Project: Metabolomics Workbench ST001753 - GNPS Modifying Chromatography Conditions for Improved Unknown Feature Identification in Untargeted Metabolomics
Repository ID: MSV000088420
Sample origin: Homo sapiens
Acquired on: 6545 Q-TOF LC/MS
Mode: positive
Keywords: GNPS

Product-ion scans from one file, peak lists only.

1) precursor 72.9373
ms2 <- data.frame(mz = c(72.9370, 57.2971, 57.0554, 55.9350, 45.7927, 45.0339, 44.2546, 44.0502, 44.0135, 43.0539, 43.0177, 42.0346, 41.5071, 41.0395),
  intensity = c(100, 2, 10, 43, 3, 49, 5, 75, 27, 13, 51, 9, 5, 3))

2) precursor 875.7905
ms2 <- data.frame(mz = c(875.7854, 858.7549, 808.5814, 603.5204, 602.5198, 601.5157, 579.5265, 578.5199, 577.5161, 576.5027, 575.5029, 574.4736, 552.5015, 391.2851, 261.2179, 188.1458, 98.1041, 97.0633),
  intensity = c(100, 16, 9, 5, 86, 26, 6, 63, 33, 52, 33, 7, 17, 5, 5, 6, 5, 5))

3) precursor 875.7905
ms2 <- data.frame(mz = c(875.7848, 858.7504, 840.7657, 807.5585, 602.5219, 601.5176, 578.5215, 577.5170, 576.5049, 575.5045, 552.5044, 339.2890, 313.2719, 264.2340, 260.2400, 246.2238, 135.1162, 81.0688),
  intensity = c(83, 14, 8, 6, 78, 32, 100, 36, 52, 35, 14, 6, 10, 10, 7, 6, 11, 12))

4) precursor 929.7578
ms2 <- data.frame(mz = c(929.7569, 625.5155, 581.2098, 430.9180, 327.2314, 151.1475, 100.1112, 74.0964, 69.0690, 46.0654),
  intensity = c(100, 1, 1, 1, 1, 1, 1, 2, 1, 38))

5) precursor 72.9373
ms2 <- data.frame(mz = c(72.9371, 70.0648, 56.5781, 55.9346, 45.4568, 45.0337, 44.0487, 42.9985, 42.0350, 41.0390),
  intensity = c(88, 9, 2, 100, 4, 89, 38, 6, 5, 25))

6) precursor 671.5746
ms2 <- data.frame(mz = c(671.5731, 303.2264, 161.1313),
  intensity = c(100, 12, 1))

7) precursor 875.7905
ms2 <- data.frame(mz = c(875.7898, 858.7516, 808.5789, 739.8379, 603.5300, 602.5184, 601.5133, 580.5377, 579.5264, 578.5189, 577.5090, 576.5034, 575.4994, 574.4881, 573.4812, 261.2156, 205.1179, 81.0695),
  intensity = c(100, 9, 8, 8, 14, 46, 31, 33, 21, 46, 25, 33, 17, 17, 14, 10, 9, 8))

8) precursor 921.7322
ms2 <- data.frame(mz = c(922.0089, 921.7270),
  intensity = c(100, 45))

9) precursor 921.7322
ms2 <- data.frame(mz = c(921.7293, 543.9403, 117.8385),
  intensity = c(100, 1, 1))

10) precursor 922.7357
ms2 <- data.frame(mz = c(922.7338, 891.5192, 790.0020, 786.7325, 777.4256, 677.9406, 650.8530, 582.8002, 565.9487, 454.9388, 453.9496, 433.9182, 391.9280, 378.9102, 339.9349, 237.0725),
  intensity = c(100, 1, 1, 1, 1, 1, 1, 1, 1, 1, 1, 2, 1, 1, 1, 1))

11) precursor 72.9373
ms2 <- data.frame(mz = c(72.9369, 58.0645, 55.9347, 46.0848, 45.0336, 44.9973, 44.0482, 41.0391),
  intensity = c(64, 23, 100, 3, 87, 13, 2, 18))

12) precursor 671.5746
ms2 <- data.frame(mz = c(671.5721, 667.9258, 654.2009, 601.2050, 571.9615, 398.8828, 397.3710, 331.8562, 304.2275, 303.2286, 203.1736, 147.1191, 119.0833, 46.0665),
  intensity = c(100, 1, 1, 1, 1, 1, 1, 2, 2, 12, 1, 1, 3, 1))

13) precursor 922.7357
ms2 <- data.frame(mz = c(922.7324, 789.9998, 677.9783, 618.8113, 545.9603, 230.9247, 216.0051, 40.9602),
  intensity = c(100, 1, 1, 1, 1, 2, 2, 1))

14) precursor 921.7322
ms2 <- data.frame(mz = c(922.0094, 921.7302),
  intensity = c(100, 52))

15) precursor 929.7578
ms2 <- data.frame(mz = c(929.7557, 47.0700, 46.0656),
  intensity = c(87, 5, 100))

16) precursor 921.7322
ms2 <- data.frame(mz = c(921.7292, 229.9181, 68.9964),
  intensity = c(100, 1, 1))

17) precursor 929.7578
ms2 <- data.frame(mz = c(929.7546, 47.0689, 46.0653),
  intensity = c(88, 7, 100))

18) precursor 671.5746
ms2 <- data.frame(mz = c(671.5718, 607.7072, 543.6943, 534.3453, 467.8978, 356.9104, 304.2360, 303.2276, 189.1623, 184.1360, 109.1018, 45.0338),
  intensity = c(100, 1, 1, 1, 1, 1, 3, 11, 1, 2, 1, 2))

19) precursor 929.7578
ms2 <- data.frame(mz = c(929.7546, 911.6138, 625.5179, 226.9496, 47.0681, 46.0655),
  intensity = c(100, 1, 1, 1, 1, 28))

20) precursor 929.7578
ms2 <- data.frame(mz = c(929.7544, 625.5135, 64.9764, 47.0678, 46.0655),
  intensity = c(100, 1, 1, 2, 36))

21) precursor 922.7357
ms2 <- data.frame(mz = c(922.7330, 920.1297, 911.3240, 657.9571, 650.8604, 565.4457, 543.9713, 294.9355, 240.9608, 226.9513, 161.0590),
  intensity = c(100, 1, 1, 1, 1, 1, 1, 1, 1, 1, 1))

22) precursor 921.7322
ms2 <- data.frame(mz = c(922.0077, 921.8624, 921.7296),
  intensity = c(100, 1, 42))

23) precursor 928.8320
ms2 <- data.frame(mz = c(928.8286, 46.0653),
  intensity = c(11, 100))

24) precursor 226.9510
ms2 <- data.frame(mz = c(197.0288, 167.0151, 165.9924, 139.8618, 136.8772, 90.9767, 83.0468, 70.9407),
  intensity = c(12, 11, 4, 5, 8, 100, 4, 4))

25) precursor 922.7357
ms2 <- data.frame(mz = c(922.7315, 860.3026, 782.5517, 779.8013, 677.9794, 651.8478, 631.4926, 515.1247, 480.8457, 362.9205, 341.9320, 340.9183, 296.8358, 250.9050, 231.9077, 158.9624, 155.9811, 144.8290),
  intensity = c(100, 1, 1, 1, 2, 2, 2, 1, 1, 1, 1, 1, 1, 2, 1, 1, 3, 2))

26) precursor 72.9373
ms2 <- data.frame(mz = c(72.9368, 71.0666, 57.0583, 56.4762, 55.9344, 55.0541, 46.0639, 45.0330, 44.0501, 44.0134, 41.0384),
  intensity = c(76, 10, 9, 2, 100, 16, 4, 44, 17, 18, 15))

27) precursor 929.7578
ms2 <- data.frame(mz = c(929.7547, 842.6990, 625.5060, 604.5362, 337.2757, 87.8915, 47.0700, 46.0654),
  intensity = c(100, 1, 1, 1, 1, 1, 1, 11))

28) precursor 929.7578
ms2 <- data.frame(mz = c(929.7546, 625.5186, 74.0960, 71.0830, 47.0619, 46.0658),
  intensity = c(100, 1, 2, 1, 1, 15))

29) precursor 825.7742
ms2 <- data.frame(mz = c(825.7739, 580.5377, 553.5078, 552.5050, 551.4987, 524.4780, 523.4724, 109.1004, 85.1014, 83.0846, 81.0699, 71.0854),
  intensity = c(11, 5, 8, 100, 46, 8, 9, 3, 2, 3, 2, 2))

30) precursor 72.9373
ms2 <- data.frame(mz = c(72.9378, 57.0330, 55.9347, 45.0340, 44.0484, 44.0132, 43.0366, 42.0334, 41.0382),
  intensity = c(69, 11, 100, 60, 10, 20, 15, 10, 32))

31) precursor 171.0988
ms2 <- data.frame(mz = c(109.9716, 99.9405, 97.9374, 96.9366, 93.9746, 72.0596, 72.0427, 68.9629, 57.9335, 53.9482),
  intensity = c(9, 6, 65, 100, 48, 6, 44, 20, 7, 70))

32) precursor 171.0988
ms2 <- data.frame(mz = c(142.9042, 130.0640, 116.0461, 111.0807, 109.9672, 98.9591, 97.9821, 97.9384, 97.0967, 96.0917, 96.0559, 89.0690, 82.0641, 53.9485),
  intensity = c(8, 19, 67, 49, 11, 13, 5, 100, 14, 5, 95, 9, 38, 17))

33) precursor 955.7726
ms2 <- data.frame(mz = c(955.7683, 949.2072, 915.7143, 902.2649, 884.5754, 802.7094, 673.5092, 659.5883, 625.5265, 537.9579, 537.3970, 484.7507, 404.9110, 353.2541, 226.9494, 165.0875, 121.1030, 74.0960),
  intensity = c(100, 1, 1, 2, 4, 2, 1, 2, 2, 1, 2, 2, 2, 2, 6, 3, 2, 13))

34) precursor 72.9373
ms2 <- data.frame(mz = c(72.9370, 56.1330, 56.0491, 55.9346, 45.0333, 44.2042, 44.0492, 44.0123, 42.0336),
  intensity = c(100, 1, 12, 54, 20, 2, 4, 2, 7))

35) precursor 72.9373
ms2 <- data.frame(mz = c(72.9371, 56.0484, 55.9349, 45.0337, 44.0491, 44.0137, 42.0343, 41.0388),
  intensity = c(47, 6, 100, 10, 8, 4, 12, 7))

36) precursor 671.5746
ms2 <- data.frame(mz = c(671.5732, 378.1962, 369.3469, 303.2295, 184.8972),
  intensity = c(100, 1, 1, 14, 1))

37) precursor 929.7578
ms2 <- data.frame(mz = c(929.7551, 872.4597, 747.7883, 673.4856, 673.0097, 671.8425, 647.5013, 645.4749, 625.5095, 611.7502, 587.7834, 420.4181, 353.2410, 226.9473, 139.1120, 46.0650, 43.0543),
  intensity = c(100, 1, 1, 1, 1, 1, 1, 1, 1, 1, 1, 1, 1, 1, 1, 20, 1))

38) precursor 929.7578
ms2 <- data.frame(mz = c(929.7536, 657.8286, 647.4948, 353.2461, 90.9739, 46.0652),
  intensity = c(100, 1, 1, 1, 1, 31))

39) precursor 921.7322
ms2 <- data.frame(mz = c(921.7318, 184.0714),
  intensity = c(100, 1))

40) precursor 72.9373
ms2 <- data.frame(mz = c(72.9367, 58.0656, 55.9346, 46.0650, 45.0341, 44.0498, 43.0169, 42.0338, 41.0394),
  intensity = c(100, 3, 95, 11, 12, 62, 4, 49, 13))

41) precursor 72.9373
ms2 <- data.frame(mz = c(72.9369, 57.8229, 55.9342, 45.3705, 45.0526, 45.0337, 44.0499, 43.3736, 43.0180, 42.0344, 41.0396),
  intensity = c(100, 2, 73, 2, 12, 65, 19, 2, 10, 18, 25))

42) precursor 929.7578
ms2 <- data.frame(mz = c(929.7556, 891.2463, 814.4675, 673.5049, 647.4990, 625.5222, 599.4948, 555.8196, 353.1776, 199.1683, 90.9726, 47.0687, 46.0653),
  intensity = c(100, 1, 1, 1, 1, 1, 2, 1, 1, 1, 1, 3, 33))

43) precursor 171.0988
ms2 <- data.frame(mz = c(130.0677, 98.9717, 97.9347, 96.9359, 93.9729, 86.9430, 73.0371, 69.9338, 53.9487, 41.0391),
  intensity = c(17, 15, 29, 46, 33, 55, 52, 18, 100, 24))

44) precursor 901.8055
ms2 <- data.frame(mz = c(901.8024, 884.7726, 866.7747, 628.5399, 627.5322, 605.5369, 604.5361, 603.5334, 602.5226, 601.5149, 600.5039, 599.4965, 578.5184, 577.5162, 339.2847, 290.2529, 261.2236, 191.1798),
  intensity = c(100, 34, 6, 17, 6, 6, 70, 34, 30, 20, 29, 20, 13, 8, 6, 7, 6, 6))

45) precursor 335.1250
ms2 <- data.frame(mz = c(320.1444, 319.0769, 317.1684, 303.1516, 293.2046, 256.9919, 226.9082, 226.0916, 219.0664, 199.1453, 171.8801, 145.0554, 144.9898, 139.0721),
  intensity = c(21, 19, 35, 9, 18, 25, 41, 62, 42, 55, 11, 3, 77, 100))

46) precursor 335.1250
ms2 <- data.frame(mz = c(335.1248, 317.2750, 305.0466, 303.2304, 289.0804, 289.0042, 260.8361, 226.9819, 226.8964, 198.9473, 184.1321, 175.0730, 171.9800, 134.8995, 107.9661, 91.0546, 90.9765, 85.1023),
  intensity = c(100, 11, 11, 52, 20, 11, 38, 19, 14, 9, 34, 28, 14, 27, 8, 33, 46, 27))

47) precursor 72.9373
ms2 <- data.frame(mz = c(72.9375, 58.0411, 55.9346, 45.0345, 44.8654, 43.0180),
  intensity = c(48, 14, 100, 80, 3, 34))

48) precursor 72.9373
ms2 <- data.frame(mz = c(72.9368, 57.0554, 56.0636, 56.0563, 55.9344, 55.0541, 45.0339, 44.0747, 44.0497, 43.5569, 43.0538, 41.0389),
  intensity = c(85, 13, 5, 8, 95, 10, 100, 3, 27, 4, 15, 30))

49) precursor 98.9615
ms2 <- data.frame(mz = c(80.9744, 70.9393, 55.9353, 53.9404),
  intensity = c(100, 6, 3, 20))

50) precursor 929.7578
ms2 <- data.frame(mz = c(929.7527, 927.2343, 877.1097, 871.7027, 815.7936, 735.9482, 725.7841, 702.1100, 673.5051, 651.8710, 647.4908, 646.4748, 599.4927, 268.8304, 226.9482, 111.0782, 106.0711, 46.0658),
  intensity = c(100, 1, 3, 2, 2, 1, 1, 2, 2, 1, 1, 1, 1, 1, 1, 2, 1, 30))

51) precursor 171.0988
ms2 <- data.frame(mz = c(97.9568, 97.9420, 94.9728, 93.9667, 72.9362, 53.9483, 52.9468),
  intensity = c(4, 21, 21, 100, 34, 39, 19))

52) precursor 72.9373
ms2 <- data.frame(mz = c(72.9375, 58.0242, 57.0581, 56.2127, 55.9341, 55.0548, 45.0342, 44.9978, 44.0773, 44.0500, 44.0141, 43.0183, 42.9993, 42.0351, 42.0090, 41.0378),
  intensity = c(100, 8, 16, 2, 28, 4, 34, 16, 1, 59, 10, 37, 9, 24, 5, 2))

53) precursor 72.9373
ms2 <- data.frame(mz = c(72.9369, 64.9076, 64.4629, 58.1560, 58.0556, 57.9354, 56.0495, 55.9351, 55.2805, 46.0666, 45.4738, 45.0546, 45.0334, 44.0505, 41.0392),
  intensity = c(100, 2, 1, 2, 7, 3, 9, 21, 1, 11, 1, 1, 26, 6, 21))

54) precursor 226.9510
ms2 <- data.frame(mz = c(212.0515, 180.1731, 167.0182, 137.0084, 125.0579, 121.0995, 112.9676, 105.0344, 100.1110, 90.9766, 76.9866),
  intensity = c(2, 4, 12, 2, 12, 16, 10, 3, 10, 100, 4))

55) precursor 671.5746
ms2 <- data.frame(mz = c(671.5729, 654.4533, 641.7462, 535.8828, 459.2601, 398.8843, 303.2270, 247.2382, 239.1592, 216.9189, 159.1095, 147.1143, 90.9757),
  intensity = c(100, 1, 1, 1, 1, 1, 11, 1, 1, 1, 1, 3, 3))

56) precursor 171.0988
ms2 <- data.frame(mz = c(139.1085, 112.9523, 112.9226, 101.0586, 97.9339, 96.9682, 96.9367, 95.9707, 67.9339, 52.9474, 43.0472, 43.0189),
  intensity = c(39, 10, 100, 19, 13, 4, 79, 57, 20, 25, 3, 91))

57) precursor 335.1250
ms2 <- data.frame(mz = c(335.1238, 317.2115, 255.2594, 247.2195, 247.1961, 247.1646, 246.8085, 242.8836, 201.0866, 186.0956, 100.1100, 91.0225, 90.9746, 64.9756),
  intensity = c(100, 21, 4, 2, 7, 44, 39, 25, 54, 43, 14, 2, 47, 82))

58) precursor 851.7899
ms2 <- data.frame(mz = c(851.7911, 580.0728, 579.5193, 578.5222, 577.5188, 552.5046, 551.5018, 268.2656, 123.1157, 109.1011, 93.0680, 82.0745, 46.0645),
  intensity = c(25, 2, 10, 100, 50, 51, 22, 2, 4, 6, 3, 3, 3))

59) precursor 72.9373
ms2 <- data.frame(mz = c(72.9372, 56.0746, 55.9348, 45.0542, 45.0341, 44.0501, 41.0391),
  intensity = c(52, 2, 54, 18, 100, 22, 65))

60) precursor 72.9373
ms2 <- data.frame(mz = c(72.9372, 70.0654, 55.9350, 55.0534, 45.0523, 45.0336, 44.9969, 44.0495, 44.0128, 43.0535, 43.0184, 42.0353),
  intensity = c(67, 7, 100, 12, 26, 87, 23, 54, 9, 5, 38, 10))
